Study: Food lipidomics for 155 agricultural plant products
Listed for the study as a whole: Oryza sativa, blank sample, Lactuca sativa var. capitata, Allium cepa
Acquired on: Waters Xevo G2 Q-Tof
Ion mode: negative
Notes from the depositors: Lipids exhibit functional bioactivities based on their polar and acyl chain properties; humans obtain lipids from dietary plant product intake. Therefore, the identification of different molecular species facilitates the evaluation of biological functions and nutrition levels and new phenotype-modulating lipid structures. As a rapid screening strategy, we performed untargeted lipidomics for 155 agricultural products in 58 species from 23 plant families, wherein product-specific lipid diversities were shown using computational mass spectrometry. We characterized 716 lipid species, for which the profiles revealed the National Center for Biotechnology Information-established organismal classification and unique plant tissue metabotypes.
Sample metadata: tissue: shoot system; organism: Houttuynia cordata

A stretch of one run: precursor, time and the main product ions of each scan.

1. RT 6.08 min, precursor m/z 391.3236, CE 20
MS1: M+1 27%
169.1583 140
171.1378 116
185.1617 104
191.1819 135
195.1645 150
209.1913 115
221.1538 182
223.1718 246
223.2010 85
391.3240 999

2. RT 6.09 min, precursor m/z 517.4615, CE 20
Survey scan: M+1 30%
391.3951 26
473.4755 999
474.4734 470
475.4519 197
476.4533 91
517.4646 347

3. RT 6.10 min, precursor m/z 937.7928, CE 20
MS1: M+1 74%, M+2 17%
377.2748 31
377.3096 999
378.3086 208
519.2314 50
559.4664 102
869.5425 44
870.5657 90

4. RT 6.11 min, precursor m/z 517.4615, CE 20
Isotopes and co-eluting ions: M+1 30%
473.4724 999
474.4727 346
475.4603 306
476.4544 39
517.4599 295

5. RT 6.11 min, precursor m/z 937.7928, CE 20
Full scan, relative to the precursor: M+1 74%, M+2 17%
377.3048 999
378.3067 344
379.1203 22
379.3242 24
504.2197 53
559.5005 95
560.4811 56
869.5760 200
871.5705 58

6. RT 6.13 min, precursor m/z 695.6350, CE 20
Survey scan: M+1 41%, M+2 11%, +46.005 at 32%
281.2514 9
281.2903 9
385.3192 24
413.3491 39
567.4734 6
568.5057 6
639.3218 13
653.6273 5
695.6333 999

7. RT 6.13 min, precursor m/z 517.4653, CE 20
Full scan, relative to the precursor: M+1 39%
473.4791 999
474.4766 623
475.4248 294
475.4630 617
476.4471 34
476.4885 195
477.4500 154
517.4588 380

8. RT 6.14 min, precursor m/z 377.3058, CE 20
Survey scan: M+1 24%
153.1281 127
155.1338 87
155.1492 267
177.1814 117
195.1732 699
196.1797 64
221.1517 111
223.1689 473
224.1726 67
377.3077 999

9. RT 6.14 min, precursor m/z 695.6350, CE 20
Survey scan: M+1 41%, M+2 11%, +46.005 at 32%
153.1288 7
283.9030 5
385.3046 14
413.3338 7
542.5002 6
559.4635 8
695.6369 999

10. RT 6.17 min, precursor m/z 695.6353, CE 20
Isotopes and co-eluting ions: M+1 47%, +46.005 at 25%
152.9968 6
279.2426 12
386.3154 6
413.3446 9
472.2548 6
567.4678 9
695.6359 999

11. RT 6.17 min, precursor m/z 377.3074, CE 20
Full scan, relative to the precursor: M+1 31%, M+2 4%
153.1305 99
155.1432 161
171.1390 60
195.1772 722
196.1767 68
221.1549 190
223.1706 350
281.2834 51
359.2987 54
377.3056 999

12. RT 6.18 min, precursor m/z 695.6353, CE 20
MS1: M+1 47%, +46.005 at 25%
337.3787 8
385.3049 21
454.8470 9
568.4592 6
695.6385 999

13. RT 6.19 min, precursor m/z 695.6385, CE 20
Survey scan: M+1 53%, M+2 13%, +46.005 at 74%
279.2346 20
280.2357 11
280.2469 23
361.3107 7
385.3202 7
416.2278 11
419.2660 9
471.3677 7
655.0078 10
695.6354 999

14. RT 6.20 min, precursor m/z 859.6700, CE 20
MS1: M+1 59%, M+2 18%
221.1418 181
255.2282 159
335.3024 224
392.3144 898
431.3540 376
637.4214 239
859.6816 999

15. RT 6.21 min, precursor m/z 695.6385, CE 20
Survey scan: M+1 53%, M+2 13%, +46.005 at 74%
152.9940 54
154.9632 16
158.9714 21
279.2305 46
283.2693 20
361.3100 19
413.3518 16
415.2283 12
542.3706 17
695.6368 999

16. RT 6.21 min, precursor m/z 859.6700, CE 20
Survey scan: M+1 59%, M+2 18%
405.3310 999

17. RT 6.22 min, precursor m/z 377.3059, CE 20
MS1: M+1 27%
153.1276 119
155.1437 234
171.1415 90
195.1741 513
196.1784 47
221.1567 141
223.1682 462
224.1734 65
359.2996 54
377.3077 999

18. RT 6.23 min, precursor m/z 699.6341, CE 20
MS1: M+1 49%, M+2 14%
281.2476 382
282.2427 193
335.2902 167
335.3144 164
363.3146 980
364.3362 374
517.4610 538
529.4462 154
545.4969 999
546.4912 175

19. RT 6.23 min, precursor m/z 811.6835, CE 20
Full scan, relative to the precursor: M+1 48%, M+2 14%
249.2327 137
377.3083 372
378.3139 107
405.3371 999
406.3382 315
418.4099 152
433.3673 308
433.3982 102
435.3658 91
484.0765 122

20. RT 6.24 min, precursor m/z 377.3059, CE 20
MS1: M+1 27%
153.1278 103
155.1427 175
171.1379 45
177.1667 39
195.1757 483
196.1791 99
221.1542 120
223.1715 376
224.1773 56
377.3071 999

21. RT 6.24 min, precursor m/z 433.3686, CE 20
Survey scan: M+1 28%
181.1560 86
223.2118 276
246.9405 51
250.1881 62
251.2083 197
251.2276 71
251.3184 108
416.3569 83
417.3693 49
433.3717 999

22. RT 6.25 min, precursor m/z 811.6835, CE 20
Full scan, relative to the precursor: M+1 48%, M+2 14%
253.1755 92
377.3039 196
377.3245 343
378.3033 151
405.3372 999
406.3409 92
407.3393 81
419.3676 81
586.5098 89
596.5343 202

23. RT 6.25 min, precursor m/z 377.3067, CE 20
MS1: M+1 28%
153.1287 138
155.1432 348
171.1359 96
181.1574 56
195.1757 478
221.1573 175
223.1676 351
224.1727 81
359.2899 58
377.3041 999

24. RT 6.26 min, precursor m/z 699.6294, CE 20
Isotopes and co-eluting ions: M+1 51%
225.1873 265
335.2968 999
335.3339 240
363.3177 316
363.3334 697
364.3398 343
517.4585 598
545.4910 971
546.4941 490
671.6332 257

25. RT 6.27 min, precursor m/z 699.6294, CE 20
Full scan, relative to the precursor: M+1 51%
280.2398 162
335.2994 803
336.3096 210
363.3265 999
364.3315 321
517.4677 191
518.4467 294
518.5252 184
545.4793 871
545.5255 358

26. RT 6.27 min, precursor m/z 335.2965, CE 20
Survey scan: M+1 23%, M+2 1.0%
151.9228 17
155.1445 77
163.1401 13
163.1599 12
181.1571 128
181.1669 55
182.1719 14
289.2945 16
305.2904 26
335.2984 999

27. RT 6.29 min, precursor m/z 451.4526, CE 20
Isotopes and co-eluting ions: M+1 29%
411.4244 5
451.4498 999

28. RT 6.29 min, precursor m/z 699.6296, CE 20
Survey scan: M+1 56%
335.2983 222
336.2948 999
363.3106 249
363.3650 340
364.3413 209
517.4605 426
545.5050 579
546.4992 296
559.5051 205
671.6348 138

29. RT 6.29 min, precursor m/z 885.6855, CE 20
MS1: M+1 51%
169.1572 529
281.2373 431
381.3563 470
382.3916 353
829.6318 588
885.6765 999

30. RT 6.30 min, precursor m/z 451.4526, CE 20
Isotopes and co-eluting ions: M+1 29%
451.3813 11
451.4536 999
451.6678 10

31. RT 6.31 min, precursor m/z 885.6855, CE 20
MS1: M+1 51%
367.3684 500
391.2834 999
693.4585 638
885.6740 500

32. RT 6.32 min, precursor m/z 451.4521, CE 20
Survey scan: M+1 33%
380.0732 5
451.4512 999

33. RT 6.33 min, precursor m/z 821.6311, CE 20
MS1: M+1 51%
457.2838 30
595.4974 42
639.5096 126
640.4930 56
649.4819 42
666.4630 37
667.4904 45
775.6156 32
776.6333 49
821.6284 999

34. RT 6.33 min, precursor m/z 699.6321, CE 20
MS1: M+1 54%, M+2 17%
277.2094 550
335.3244 320
363.3366 309
401.2951 404
435.2437 286
517.4622 937
542.4633 999
545.4919 354
545.5189 286
697.6074 674

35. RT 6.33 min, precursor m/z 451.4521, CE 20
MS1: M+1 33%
166.0862 6
433.4349 27
451.4522 999

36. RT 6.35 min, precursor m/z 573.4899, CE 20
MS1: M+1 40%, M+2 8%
125.0230 37
151.0063 11
487.4889 23
489.4727 23
529.5002 348
529.6987 8
530.5052 163
531.5076 50
555.4854 16
573.4887 999

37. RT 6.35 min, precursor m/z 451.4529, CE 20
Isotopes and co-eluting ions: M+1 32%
443.4706 28
451.4517 999

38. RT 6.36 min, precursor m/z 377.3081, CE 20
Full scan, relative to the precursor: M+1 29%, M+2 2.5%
155.1425 226
156.1459 63
171.1413 96
195.1744 456
196.1774 71
223.1722 684
223.2154 68
224.1720 78
349.3033 125
377.3092 999

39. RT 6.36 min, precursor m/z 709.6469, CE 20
255.2310 10
323.3053 50
385.2733 10
399.3289 13
413.3524 16
539.4454 67
540.4390 27
540.5775 10
558.4781 15
709.6537 999

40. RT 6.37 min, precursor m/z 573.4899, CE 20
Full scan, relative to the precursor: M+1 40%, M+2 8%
125.0241 17
487.4989 14
487.5414 12
488.4811 30
489.4669 18
529.4981 240
530.5058 94
531.5021 22
533.1965 29
573.4909 999

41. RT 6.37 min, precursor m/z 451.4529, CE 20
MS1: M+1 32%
195.1828 9
405.3488 8
451.4533 999

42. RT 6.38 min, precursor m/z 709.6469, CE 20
179.1458 39
275.9800 32
277.1994 12
385.2954 18
386.3113 13
399.3421 19
454.4137 43
539.4368 20
569.5003 15
709.6509 999

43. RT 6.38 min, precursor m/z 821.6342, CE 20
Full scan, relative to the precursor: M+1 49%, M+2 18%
536.3510 48
622.5175 57
639.4985 136
640.4910 80
649.4890 346
650.5076 53
668.5051 45
710.6366 52
793.6276 65
821.6254 999

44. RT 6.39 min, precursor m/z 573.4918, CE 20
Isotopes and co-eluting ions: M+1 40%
125.0286 17
487.4840 20
488.5061 19
489.4680 20
490.4751 10
529.4980 269
529.6666 19
530.5016 101
531.5062 8
573.4888 999

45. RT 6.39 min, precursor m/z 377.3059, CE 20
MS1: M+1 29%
153.1310 174
155.1446 313
171.1349 74
177.1761 61
195.1725 306
196.1723 80
221.1508 130
223.1663 381
281.2804 68
377.3094 999

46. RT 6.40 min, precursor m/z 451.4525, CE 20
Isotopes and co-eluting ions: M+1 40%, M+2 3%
244.9867 749
246.9384 999
377.2939 875

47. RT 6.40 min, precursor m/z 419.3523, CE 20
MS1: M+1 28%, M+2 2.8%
109.0357 511
169.1568 999
183.1691 492
195.1717 654
209.1967 550
223.1808 650
223.2089 794
237.2260 516
251.1988 542
401.3489 612

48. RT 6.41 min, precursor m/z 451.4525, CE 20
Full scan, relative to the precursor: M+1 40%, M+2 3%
223.2000 34
346.0112 69
405.3374 36
435.4675 27
451.4538 999

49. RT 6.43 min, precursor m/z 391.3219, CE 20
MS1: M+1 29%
155.1412 826
169.1648 657
189.0933 241
195.1758 307
196.1793 175
209.1910 999
223.1697 305
235.1640 253
237.1852 487
373.3131 208

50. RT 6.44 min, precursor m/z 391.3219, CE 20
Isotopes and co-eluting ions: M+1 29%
153.1223 86
169.1547 274
195.1790 110
209.1958 260
210.1909 48
221.1501 86
223.1673 243
237.1766 130
373.2950 88
391.3257 999

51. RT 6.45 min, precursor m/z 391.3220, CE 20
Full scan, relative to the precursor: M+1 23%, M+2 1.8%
169.1555 356
195.1709 66
209.1912 155
221.1384 160
223.1723 141
237.1725 100
237.1960 70
296.3088 52
373.3112 90
391.3254 999

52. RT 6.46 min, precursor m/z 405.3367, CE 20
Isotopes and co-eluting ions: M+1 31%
177.1595 57
183.1766 60
195.1758 159
221.1540 115
223.1940 141
223.2103 192
235.1648 85
249.1806 62
251.1992 405
405.3401 999

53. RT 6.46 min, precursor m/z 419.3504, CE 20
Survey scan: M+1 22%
197.1935 87
209.1818 62
209.1973 61
210.1987 102
223.1667 63
223.2024 311
250.1996 72
251.2005 61
401.3378 98
419.3468 999

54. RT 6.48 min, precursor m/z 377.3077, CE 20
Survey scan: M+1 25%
137.0182 183
153.1251 148
155.1405 196
171.1359 152
171.1484 99
195.1704 380
221.1497 235
223.1670 404
359.2957 91
377.3086 999

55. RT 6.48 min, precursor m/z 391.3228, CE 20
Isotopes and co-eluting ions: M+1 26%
155.1452 365
161.0489 226
167.1427 244
193.1560 231
195.1772 999
223.1631 206
224.1719 161
237.1891 536
272.8229 249
349.3275 163

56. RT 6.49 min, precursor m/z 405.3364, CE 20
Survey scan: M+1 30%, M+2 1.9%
155.1418 105
183.1744 137
195.1723 228
199.1621 109
223.2063 112
224.1666 142
249.1900 101
251.2070 104
260.1866 123
405.3308 999

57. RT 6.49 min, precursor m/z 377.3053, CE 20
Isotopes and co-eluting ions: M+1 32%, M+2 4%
109.0318 225
147.0600 171
153.1286 375
155.1453 579
171.1346 254
195.1763 999
196.1781 422
221.1555 314
223.1679 915
224.1754 340

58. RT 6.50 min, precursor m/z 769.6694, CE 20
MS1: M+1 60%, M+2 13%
197.1564 210
205.1585 108
206.1643 91
281.2342 121
332.3016 553
359.2943 999
373.2964 96
387.3256 590
388.3154 106
769.6710 235

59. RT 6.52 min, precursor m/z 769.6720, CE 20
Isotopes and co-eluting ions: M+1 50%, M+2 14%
205.1577 255
233.1816 109
359.2992 999
360.3027 188
373.3182 129
377.3124 114
387.3299 801
388.3297 353
463.0928 101
680.5485 106

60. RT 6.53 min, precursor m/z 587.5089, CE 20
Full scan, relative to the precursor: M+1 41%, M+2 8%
125.0265 16
151.0020 19
501.4970 21
503.4786 32
504.5139 12
543.5125 263
544.5219 110
545.5265 22
577.5172 27
587.5046 999
